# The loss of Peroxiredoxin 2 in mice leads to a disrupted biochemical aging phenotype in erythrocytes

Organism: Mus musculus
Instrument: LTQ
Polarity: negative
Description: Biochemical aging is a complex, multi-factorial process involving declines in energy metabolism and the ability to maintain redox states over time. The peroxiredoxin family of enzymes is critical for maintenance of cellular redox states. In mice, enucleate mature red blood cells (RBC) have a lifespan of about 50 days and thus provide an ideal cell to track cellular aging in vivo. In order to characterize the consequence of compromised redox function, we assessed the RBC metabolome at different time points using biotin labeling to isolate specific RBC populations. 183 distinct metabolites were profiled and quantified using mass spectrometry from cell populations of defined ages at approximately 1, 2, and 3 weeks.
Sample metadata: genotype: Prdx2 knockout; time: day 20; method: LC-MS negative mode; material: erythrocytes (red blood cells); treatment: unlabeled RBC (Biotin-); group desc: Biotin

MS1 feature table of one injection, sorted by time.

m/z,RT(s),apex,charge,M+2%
164.1,210,1.0e4,-,-
192.1,210,1.1e3,-,-
149.1,210,1.1e4,-,-
407.0,210,1.2e3,-,-
378.7,210,1.1e3,-,-
301.1,211,1.4e3,-,-
437.1,211,1.1e3,-,-
235.1,211,1.0e3,-,-
144.3,212,8.2e3,-,-
439.9,212,1.8e3,-,-
380.0,212,1.2e3,-,-
463.6,212,1.1e3,-,-
431.3,212,1.1e3,-,-
313.1,212,5.0e3,-,-
282.4,212,1.5e3,-,-
492.1,212,1.5e3,-,-
444.7,212,1.4e3,-,-
473.7,212,1.2e3,-,-
442.3,212,1.1e3,-,-
638.7,213,1.1e3,-,-
294.3,213,1.1e3,-,-
260.4,213,1.1e3,-,-
228.2,213,4.5e3,-,-
244.1,213,1.7e3,-,-
226.4,213,1.5e3,-,-
233.2,213,1.5e3,-,-
395.8,213,1.1e3,-,-
455.9,213,1.1e3,-,-
440.5,214,2.1e3,-,-
329.7,214,1.2e3,-,-
481.7,214,9.9e2,-,-
202.3,214,2.5e3,-,-
242.4,214,2.2e3,-,-
328.6,214,1.9e3,-,-
440.8,214,1.7e3,-,-
326.2,214,1.2e3,-,-
484.4,214,1.2e3,1,-
439.0,215,1.0e3,-,-
350.6,215,1.9e3,-,-
375.0,215,9.7e2,-,-
